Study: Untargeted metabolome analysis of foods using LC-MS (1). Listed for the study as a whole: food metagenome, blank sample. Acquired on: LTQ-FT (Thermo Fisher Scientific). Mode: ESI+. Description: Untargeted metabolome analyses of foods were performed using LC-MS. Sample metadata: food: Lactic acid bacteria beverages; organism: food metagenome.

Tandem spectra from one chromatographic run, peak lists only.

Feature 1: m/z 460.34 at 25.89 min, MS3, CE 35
179.9474;0.05, 189.2893;0.05, 228.3194;0.07, 270.1994;0.03, 272.3880;0.20, 341.4003;0.09, 342.8735;0.11, 343.5416;0.39, 363.2319;0.04, 397.2795;0.04, 398.3285;0.05, 416.4557;0.03, 424.2756;0.83, 441.6724;0.03, 442.2878;1.00

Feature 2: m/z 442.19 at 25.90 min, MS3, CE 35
225.0875;0.26, 242.0359;0.06, 254.3071;0.29, 340.9952;0.16, 343.2289;0.66, 369.5133;0.07, 389.0442;0.25, 395.4834;0.06, 396.3025;0.25, 396.9821;0.12, 406.1238;0.23, 406.9235;0.09, 414.1819;0.33, 423.9162;1.00, 425.1912;0.38

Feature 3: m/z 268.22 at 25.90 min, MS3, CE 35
184.3398;0.02, 212.1191;1.00, 224.3511;0.04, 252.2075;0.08

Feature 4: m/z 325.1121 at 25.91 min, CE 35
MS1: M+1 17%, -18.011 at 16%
126.8623;0.07, 144.9895;0.05, 162.8915;0.08, 169.9842;0.03, 199.0139;0.03, 241.1073;0.05, 246.8665;0.05, 253.0410;0.08, 259.0324;0.14, 265.0579;0.05, 268.1828;0.74, 269.1371;0.83, 271.1129;0.19, 279.0684;0.02, 288.9077;1.00, 294.8586;0.03, 307.0540;0.31

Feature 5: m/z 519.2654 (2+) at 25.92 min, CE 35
396.3554;0.48, 397.1180;0.04, 402.4022;0.06, 411.3998;1.00, 420.1935;0.12, 429.3885;0.20, 431.5961;0.06, 434.3204;0.03, 440.0119;0.02, 477.5362;0.19, 501.3367;0.69, 502.0654;0.05, 504.7072;0.05, 510.3135;0.12, 713.6511;0.05, 716.7017;0.02

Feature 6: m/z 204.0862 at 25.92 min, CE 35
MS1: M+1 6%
84.9057;0.02, 95.9066;0.13, 97.0247;0.03, 109.9677;0.03, 113.9574;0.29, 125.9661;0.30, 138.0327;0.17, 144.0346;0.27, 145.0110;0.09, 155.9289;0.08, 162.1486;0.03, 167.9764;1.00, 173.9621;0.04, 186.0296;0.40, 187.0916;0.03

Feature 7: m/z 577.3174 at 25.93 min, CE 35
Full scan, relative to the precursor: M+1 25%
260.0714;0.02, 343.2480;0.02, 359.2506;0.02, 361.0734;0.02, 371.3138;0.07, 389.0338;0.08, 398.3683;0.03, 407.0882;0.03, 424.2033;0.28, 432.2988;0.18, 440.4975;0.03, 442.2879;0.54, 460.3234;1.00, 523.5611;0.04, 537.4330;0.05, 541.3715;0.14, 549.7707;0.04, 558.3936;0.05, 559.3069;0.34, 567.4102;0.23, 568.2200;0.08

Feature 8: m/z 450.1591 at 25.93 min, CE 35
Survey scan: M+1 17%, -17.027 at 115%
236.0815;0.03, 242.1125;0.03, 270.9637;0.12, 286.0735;0.11, 288.1761;0.05, 359.7434;0.18, 394.1350;0.04, 395.8864;0.08, 403.8228;0.06, 405.1612;0.07, 407.2185;0.03, 418.2697;0.04, 420.2627;0.02, 422.3505;0.14, 426.1671;0.34, 431.4709;0.07, 432.2846;0.18, 433.0472;1.00, 437.9484;0.29, 440.8414;0.26, 441.8355;0.24

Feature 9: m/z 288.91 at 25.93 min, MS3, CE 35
97.1009;1.00, 145.0307;0.86, 189.0558;0.88, 271.3051;0.44

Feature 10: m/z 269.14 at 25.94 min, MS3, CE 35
212.1978;0.42, 213.0068;1.00

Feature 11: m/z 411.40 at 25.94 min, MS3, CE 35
227.0890;0.18, 243.3461;0.06, 245.1340;0.34, 261.2510;0.07, 307.6871;0.06, 329.1401;0.18, 337.9048;0.26, 347.0303;0.05, 354.6544;0.16, 393.8389;0.05, 402.4843;1.00

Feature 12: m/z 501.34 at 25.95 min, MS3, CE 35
373.5577;0.03, 396.2327;0.11, 402.3537;0.26, 411.1991;1.00, 426.7747;0.36, 459.2214;0.04, 483.4390;0.20, 487.3285;0.13, 488.5958;0.04

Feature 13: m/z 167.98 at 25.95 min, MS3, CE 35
81.0574;0.04, 84.9342;0.07, 109.9472;1.00, 122.0010;0.11, 126.1136;0.84, 137.8891;0.12, 139.9978;0.17, 149.9208;0.83

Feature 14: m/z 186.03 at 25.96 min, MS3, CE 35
59.9742;0.07, 98.1211;0.14, 98.8659;0.10, 124.0008;0.06, 126.1245;0.43, 127.0824;0.14, 140.0601;0.08, 144.0225;0.10, 155.9934;0.50, 167.9506;1.00

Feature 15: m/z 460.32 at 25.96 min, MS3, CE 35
166.2629;0.03, 272.0895;0.06, 325.2549;0.05, 340.8607;0.11, 361.2502;0.02, 406.0923;0.03, 414.5170;0.02, 424.2339;0.36, 432.5530;0.08, 442.2284;1.00

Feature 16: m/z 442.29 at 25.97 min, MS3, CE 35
171.1994;0.07, 317.8791;0.31, 362.8992;0.16, 398.0787;0.07, 406.1445;0.12, 424.3056;1.00

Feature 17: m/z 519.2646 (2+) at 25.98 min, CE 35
357.4616;0.07, 396.3558;0.52, 402.3405;0.17, 411.2827;1.00, 411.9039;0.11, 420.5234;0.07, 429.2598;0.22, 429.9789;0.03, 438.3334;0.04, 492.4914;0.09, 501.3049;0.86, 510.4693;0.18, 641.1347;0.10, 671.1419;0.03, 713.5843;0.07, 763.2929;0.02

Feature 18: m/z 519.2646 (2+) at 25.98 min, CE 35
396.4579;0.74, 397.6583;0.04, 411.3408;1.00, 411.9810;0.24, 420.3974;0.12, 429.3334;0.27, 430.0424;0.03, 488.4207;0.03, 492.7142;0.11, 501.3132;0.38, 501.9873;0.11, 510.2935;0.32, 511.0942;0.02, 713.4850;0.07, 792.5687;0.04, 839.9771;0.04

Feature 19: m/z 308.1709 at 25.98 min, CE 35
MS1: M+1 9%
167.1173;0.03, 195.1135;1.00, 238.1759;0.02, 290.2510;0.04, 291.1550;0.10

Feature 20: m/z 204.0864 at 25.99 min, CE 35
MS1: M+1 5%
83.9987;0.03, 95.8999;0.13, 97.0757;0.05, 113.9617;0.64, 125.9187;0.38, 137.9673;0.35, 143.9157;0.71, 144.9749;0.08, 150.0107;0.03, 156.0014;0.20, 163.1330;0.03, 167.9440;1.00, 186.0802;0.77, 187.0496;0.14

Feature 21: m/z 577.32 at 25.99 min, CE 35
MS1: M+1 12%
371.0036;0.07, 377.0430;0.13, 389.1475;0.03, 396.9808;0.06, 405.1999;0.03, 406.3912;0.08, 407.2832;0.07, 414.1906;0.08, 424.1494;0.28, 432.3651;0.04, 442.2538;0.43, 453.3705;0.04, 460.2488;1.00, 533.0784;0.04, 535.4174;0.06, 541.3338;0.16, 549.5729;0.04, 558.2685;0.14, 559.1932;0.37, 566.1918;0.04, 567.3286;0.35, 568.1478;0.06

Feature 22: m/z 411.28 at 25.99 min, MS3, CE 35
194.2756;0.07, 217.5818;0.07, 243.1608;0.09, 245.1144;0.30, 261.3725;0.05, 307.2310;0.13, 315.2753;0.04, 317.2268;0.30, 323.8314;0.07, 329.0600;0.05, 335.3203;0.16, 337.7549;0.31, 340.6212;0.07, 350.2469;0.05, 354.8426;0.46, 373.1777;0.06, 387.4587;0.08, 388.3687;0.15, 393.7856;0.10, 396.3408;0.27, 402.2764;1.00, 402.9241;0.45

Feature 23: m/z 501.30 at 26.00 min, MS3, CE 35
289.1701;0.03, 313.2289;0.04, 317.2264;0.28, 357.2709;0.07, 396.3632;0.69, 402.6541;0.47, 406.1618;0.06, 411.5263;1.00, 468.2299;0.15, 483.3566;0.11, 487.3200;0.28

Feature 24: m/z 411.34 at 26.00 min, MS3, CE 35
169.1055;0.06, 178.0183;0.05, 198.1486;0.04, 238.1468;0.05, 245.0840;0.30, 261.3690;0.08, 289.2437;0.06, 290.1108;0.04, 307.2054;0.25, 317.2871;0.09, 319.8265;0.07, 328.8838;0.12, 335.3438;0.19, 337.7246;0.19, 338.3441;0.10, 354.7487;0.41, 362.2893;0.23, 385.1365;0.17, 388.3852;0.65, 394.1497;0.10, 402.2515;1.00, 402.8564;0.98

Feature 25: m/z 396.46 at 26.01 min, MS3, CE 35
129.1036;0.02, 164.0974;0.08, 226.0992;0.08, 227.2091;0.06, 243.2090;0.14, 245.1108;0.44, 265.7867;0.10, 277.2960;0.27, 278.2248;0.19, 305.1453;0.44, 306.0081;0.20, 308.8064;0.12, 313.7510;0.08, 314.5037;0.04, 322.8367;0.74, 331.0383;0.03, 332.0903;0.10, 339.7744;1.00, 378.5155;0.06, 379.2342;0.03, 387.4412;0.48, 388.3304;0.09

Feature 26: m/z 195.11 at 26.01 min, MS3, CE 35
69.9736;0.03, 98.0721;0.12, 125.0120;0.07, 153.2532;0.05, 167.1575;1.00

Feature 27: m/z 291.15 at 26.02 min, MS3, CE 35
263.2046;1.00

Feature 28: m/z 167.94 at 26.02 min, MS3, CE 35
94.0001;0.07, 108.8542;0.13, 109.8797;0.77, 121.7195;0.15, 126.0507;1.00, 137.9664;0.41, 149.9637;0.70, 151.9553;0.14

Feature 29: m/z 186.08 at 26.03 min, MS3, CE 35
113.9564;0.04, 124.0230;0.05, 125.9337;0.54, 127.0299;0.05, 128.0120;0.08, 144.0923;0.07, 150.1556;0.08, 156.0093;0.39, 168.0475;1.00

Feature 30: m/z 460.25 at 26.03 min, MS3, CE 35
169.9090;0.03, 189.3959;0.06, 225.1378;0.03, 272.4661;0.05, 359.1399;0.05, 361.3925;0.12, 407.2002;0.05, 424.3663;0.37, 442.1819;1.00

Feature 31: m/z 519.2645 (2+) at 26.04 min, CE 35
357.4126;0.07, 396.3115;0.80, 396.9950;0.05, 402.3126;0.08, 411.4594;1.00, 420.3520;0.11, 429.3470;0.30, 438.3651;0.02, 477.4555;0.08, 492.2524;0.11, 501.2983;0.66, 510.2607;0.23, 713.5674;0.04, 791.7471;0.03

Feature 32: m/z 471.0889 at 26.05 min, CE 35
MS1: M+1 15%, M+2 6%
291.0630;0.12, 305.3782;0.07, 308.9862;0.53, 328.0981;0.37, 345.3815;0.15, 396.4239;0.10, 399.1854;0.06, 404.9129;0.82, 410.1721;0.53, 416.8618;0.76, 421.6870;0.51, 422.7480;1.00, 425.3168;0.37, 434.2824;0.32, 435.3025;0.38, 442.5276;0.10, 446.4503;0.36, 453.5064;0.16, 458.0193;0.27, 459.0746;0.21, 463.4575;0.35

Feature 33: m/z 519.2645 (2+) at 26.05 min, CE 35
357.6018;0.04, 396.4278;0.58, 402.1904;0.05, 411.3857;1.00, 412.3403;0.03, 420.3739;0.10, 429.3525;0.16, 429.9910;0.06, 438.3812;0.03, 439.2759;0.02, 477.4208;0.04, 492.3577;0.08, 493.0060;0.04, 501.3072;0.36, 501.9240;0.17, 510.4623;0.37, 713.5231;0.04, 714.3950;0.02

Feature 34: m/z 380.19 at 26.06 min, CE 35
125.1105;0.02, 167.0818;0.04, 193.1097;0.02, 195.0909;1.00, 220.1176;0.03, 222.1808;0.17, 223.1621;0.02, 237.2909;0.05, 238.2367;0.06, 306.1315;0.03, 316.6581;0.02, 320.2159;0.16, 327.2252;0.07, 332.3939;0.03, 335.2215;0.06, 344.2841;0.49, 345.2942;0.05, 352.2285;0.06, 362.2667;0.87, 363.2765;0.77

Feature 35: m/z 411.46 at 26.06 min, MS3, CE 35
117.4334;0.05, 194.0822;0.06, 209.1376;0.07, 225.9748;0.04, 239.9636;0.03, 245.1447;0.33, 262.2046;0.04, 289.3941;0.05, 307.2644;0.11, 317.1258;0.19, 322.8983;0.08, 323.7034;0.04, 335.2733;0.08, 338.3071;0.04, 346.8875;0.08, 354.8338;0.19, 364.4079;0.05, 373.4790;0.09, 388.3281;0.17, 393.2669;0.05, 393.8819;0.08, 402.4613;1.00

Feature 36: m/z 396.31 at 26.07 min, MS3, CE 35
148.0733;0.03, 154.2614;0.12, 164.3245;0.04, 198.0754;0.04, 209.0617;0.03, 226.3392;0.04, 243.1238;0.46, 245.1322;0.74, 277.1820;1.00, 305.1736;0.72, 306.3159;0.08, 310.3615;0.08, 322.8231;0.63, 331.9669;0.17, 339.8942;0.23, 364.8203;0.06, 378.6217;0.26, 387.8206;0.57

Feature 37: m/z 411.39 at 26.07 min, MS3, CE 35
226.2038;0.09, 227.1182;0.07, 243.0796;0.05, 245.0710;0.32, 289.2295;0.05, 307.1718;0.25, 317.0549;0.43, 328.8359;0.13, 334.3032;0.08, 335.3735;0.07, 337.8687;0.18, 346.9380;0.13, 354.7838;0.21, 362.3537;0.07, 373.3692;0.04, 380.2544;0.06, 388.6155;0.04, 393.8315;0.21, 396.4595;0.09, 402.3143;1.00, 402.9814;0.55, 403.8184;0.05

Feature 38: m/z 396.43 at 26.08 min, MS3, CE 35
164.1490;0.18, 198.8044;0.08, 209.0600;0.04, 226.0627;0.13, 243.4455;0.11, 245.1559;0.38, 246.3030;0.03, 277.1153;0.86, 305.1465;0.55, 306.3634;0.11, 317.7905;0.15, 322.8523;0.36, 331.4722;0.36, 332.2662;0.18, 339.6750;0.97, 340.3723;0.21, 341.4478;0.19, 378.6211;0.18, 387.4423;1.00, 388.7139;0.12

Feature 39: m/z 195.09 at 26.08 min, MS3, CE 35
97.9733;0.17, 125.0356;0.16, 152.8665;0.07, 167.1134;1.00

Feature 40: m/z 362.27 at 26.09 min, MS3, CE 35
167.3572;0.05, 178.1029;0.04, 193.3468;0.19, 194.3172;0.09, 195.1353;1.00, 202.3075;0.12, 212.0253;0.04, 221.9965;0.16, 222.9555;0.05, 247.9941;0.04, 260.4682;0.09, 277.2048;0.05, 280.3516;0.03, 292.8928;0.05, 303.2922;0.28, 304.3730;0.03, 305.0139;0.08, 318.2695;0.09, 335.1976;0.43, 344.2287;0.98, 345.0734;0.31, 346.2511;0.05

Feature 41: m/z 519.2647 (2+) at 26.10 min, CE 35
357.4247;0.07, 396.4420;0.88, 402.3323;0.05, 411.4560;1.00, 420.2616;0.04, 420.9383;0.05, 429.4906;0.22, 438.3605;0.06, 470.8600;0.02, 477.5740;0.09, 483.5436;0.03, 492.2800;0.13, 493.0157;0.02, 501.4697;0.77, 510.3201;0.48, 511.1735;0.05, 713.5153;0.06, 811.5347;0.02

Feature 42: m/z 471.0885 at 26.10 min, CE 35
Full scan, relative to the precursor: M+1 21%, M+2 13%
153.8046;0.06, 253.1315;0.09, 287.1741;0.09, 309.1212;0.56, 340.3734;0.11, 354.0551;0.05, 357.1908;0.09, 367.1831;0.15, 380.3143;0.13, 404.0398;0.10, 404.6801;0.08, 421.8390;1.00, 423.3033;0.07, 432.2209;0.19, 434.4359;0.07, 443.9999;0.07, 452.2260;0.36, 453.2211;0.71, 458.5138;0.83, 459.4439;0.88, 460.2918;0.43, 461.3780;0.11

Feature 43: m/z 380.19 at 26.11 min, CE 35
167.2189;0.07, 194.0752;0.13, 195.1584;1.00, 196.1493;0.03, 204.0990;0.02, 222.2187;0.10, 290.1977;0.02, 294.2693;0.06, 320.2553;0.12, 332.3723;0.03, 335.2244;0.07, 344.3195;0.38, 345.2559;0.07, 352.3964;0.10, 362.2242;0.74, 363.2993;0.60

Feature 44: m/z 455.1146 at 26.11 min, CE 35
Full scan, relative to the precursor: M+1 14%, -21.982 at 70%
185.0341;0.24, 195.9220;0.04, 262.1391;0.05, 263.3208;0.13, 275.3351;0.22, 275.9771;0.05, 293.0669;1.00, 294.1020;0.19, 329.2960;0.60, 358.7953;0.14, 395.9752;0.07, 419.3487;0.31, 421.4930;0.05, 425.2426;0.04, 427.1664;0.19, 436.4384;0.08, 437.3044;0.05, 446.8564;0.17

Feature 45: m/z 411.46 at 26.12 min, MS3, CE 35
178.1218;0.08, 195.2286;0.09, 243.2387;0.11, 245.0646;0.47, 261.1030;0.07, 307.2310;0.19, 323.9716;0.11, 328.9415;0.09, 329.8434;0.08, 335.2643;0.17, 338.1106;0.19, 345.7241;0.12, 354.9588;0.41, 362.3869;0.19, 373.4315;0.09, 387.2767;0.08, 388.5492;0.12, 393.7579;0.42, 394.4565;0.09, 396.3953;0.10, 402.2240;1.00, 402.9455;0.70

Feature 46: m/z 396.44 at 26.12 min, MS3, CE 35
164.2122;0.11, 225.2323;0.17, 226.2347;0.10, 227.0099;0.03, 245.1558;0.45, 265.3016;0.06, 277.3444;0.38, 278.2277;0.10, 305.2976;0.37, 310.3975;0.06, 313.9877;0.14, 322.5711;0.16, 323.3865;0.08, 331.8852;0.21, 339.8991;1.00, 340.7485;0.11, 373.6259;0.10, 374.3540;0.07, 378.2493;0.10, 387.1766;0.29, 387.9778;0.76

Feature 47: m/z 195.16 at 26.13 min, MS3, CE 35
69.8327;0.02, 97.1613;0.03, 98.1546;0.03, 124.8889;0.09, 167.1202;1.00

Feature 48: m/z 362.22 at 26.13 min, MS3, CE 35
107.9310;0.14, 167.0791;0.09, 176.9035;0.06, 194.1334;0.35, 195.0403;0.59, 202.0206;0.11, 222.2539;0.07, 238.0984;0.15, 277.5590;0.07, 303.2589;0.19, 306.4663;0.03, 317.2762;0.10, 318.3097;0.08, 326.1113;0.08, 327.3311;0.08, 331.8618;0.09, 335.1831;0.21, 344.1500;1.00, 345.4024;0.24

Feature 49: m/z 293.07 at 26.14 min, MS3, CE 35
231.0663;0.02, 262.8315;0.06, 265.2079;0.07, 275.1574;1.00

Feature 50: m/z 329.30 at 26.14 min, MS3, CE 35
85.0117;0.50, 185.0779;1.00, 203.1137;0.47, 311.3259;0.94

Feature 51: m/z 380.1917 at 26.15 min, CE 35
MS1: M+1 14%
125.1540;0.03, 137.0897;0.02, 166.9930;0.09, 171.8560;0.03, 182.9903;0.02, 194.1028;0.07, 195.1033;0.86, 222.1201;0.13, 238.1772;0.06, 267.2208;0.03, 299.2401;0.05, 302.2125;0.05, 317.0065;0.04, 320.2919;0.09, 331.6540;0.03, 344.3185;0.68, 345.4197;0.09, 349.9453;0.02, 352.2481;0.06, 362.2450;1.00, 363.3002;0.77, 371.3194;0.08

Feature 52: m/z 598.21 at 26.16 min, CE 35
241.1280;0.13, 252.9238;0.11, 270.9590;1.00, 389.0298;0.08, 432.8755;0.37, 475.0367;0.43, 567.5583;0.75, 583.9410;0.49

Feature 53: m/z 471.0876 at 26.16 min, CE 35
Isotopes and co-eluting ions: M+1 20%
284.2603;0.23, 307.2276;0.13, 309.0808;0.27, 345.2799;0.19, 360.2952;0.25, 378.9884;0.31, 381.3658;0.18, 383.0069;0.22, 385.7491;0.05, 408.2253;0.06, 410.6691;0.38, 416.2171;0.24, 421.7858;0.29, 430.0535;0.04, 433.1984;0.08, 452.4394;0.48, 453.4037;0.25, 458.3507;1.00, 459.7486;0.24, 461.4491;0.21, 463.0753;0.14

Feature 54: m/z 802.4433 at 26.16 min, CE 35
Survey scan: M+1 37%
243.9353;0.40, 376.4601;0.26, 420.2100;0.13, 443.7205;0.32, 460.3731;0.24, 504.3389;1.00, 531.2195;0.11, 541.5870;0.58, 542.2080;0.06, 559.4942;0.75, 585.9267;0.28, 603.5298;0.44, 656.6358;0.14, 673.9826;0.16, 764.1914;0.31, 784.6210;0.20, 785.4113;0.54

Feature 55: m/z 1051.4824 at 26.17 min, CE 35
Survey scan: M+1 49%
460.8657;0.07, 489.2692;0.06, 502.3596;0.13, 541.3060;0.12, 552.4606;0.09, 589.3895;0.05, 602.8169;0.05, 603.4690;0.89, 621.1848;0.08, 639.6326;0.12, 705.2515;0.09, 717.4369;0.11, 734.9843;0.18, 752.3251;0.07, 753.4355;0.26, 776.3644;0.21, 777.2335;0.22, 812.2429;0.22, 813.9617;0.10, 848.3220;0.24, 848.9532;0.14, 1033.3269;1.00

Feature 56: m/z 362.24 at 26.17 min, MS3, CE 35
96.6555;0.05, 101.4598;0.04, 193.9737;0.11, 195.1076;1.00, 196.1430;0.04, 212.8994;0.06, 219.1288;0.05, 220.2659;0.04, 222.1380;0.08, 230.1606;0.04, 231.2487;0.05, 237.2438;0.04, 238.1859;0.09, 275.1295;0.05, 302.3917;0.17, 303.1614;0.23, 306.2945;0.05, 317.3827;0.23, 334.3564;0.06, 335.2731;0.40, 344.2560;0.59, 345.4361;0.16

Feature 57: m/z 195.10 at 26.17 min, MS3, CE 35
97.9297;0.13, 125.0772;0.17, 167.1309;1.00

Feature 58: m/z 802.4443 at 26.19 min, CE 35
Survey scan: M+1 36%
218.1363;0.11, 244.0693;0.28, 281.1392;0.51, 407.2025;0.25, 431.3819;0.09, 444.4247;0.28, 490.2047;0.16, 504.3126;0.99, 541.7280;0.09, 559.3879;1.00, 603.3400;0.37, 656.6740;0.20, 704.2036;0.19, 784.6450;0.27, 785.4129;0.34, 794.2310;0.65

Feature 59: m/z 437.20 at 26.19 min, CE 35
203.1378;1.00, 344.9686;0.03, 370.1883;0.03, 390.9653;0.03, 419.1324;0.12, 428.8943;0.04

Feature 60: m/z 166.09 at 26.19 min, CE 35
119.9480;1.00, 148.9238;0.09

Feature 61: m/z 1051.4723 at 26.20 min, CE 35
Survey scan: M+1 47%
452.2660;0.12, 479.3914;0.08, 489.5723;0.17, 573.6953;0.12, 603.2841;1.00, 651.2812;0.12, 664.3410;0.07, 693.5565;0.07, 705.4620;0.12, 716.9363;0.09, 753.2399;0.08, 777.4777;0.20, 794.6294;0.21, 810.2777;0.12, 812.0610;0.25, 812.7662;0.11, 830.6891;0.78, 1033.3486;0.93

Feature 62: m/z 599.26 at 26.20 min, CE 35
271.1455;0.06, 327.9479;0.05, 342.9940;0.02, 432.9745;0.05, 434.0305;0.03, 499.3878;0.03, 500.2446;0.19, 511.3170;0.13, 515.1540;0.24, 516.6013;0.10, 527.3447;0.07, 545.0955;0.06, 567.1396;0.06, 581.2234;1.00, 589.3538;0.18

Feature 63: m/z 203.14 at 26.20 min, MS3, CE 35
69.9176;1.00, 116.1808;0.03, 174.1376;0.03, 184.9337;0.23
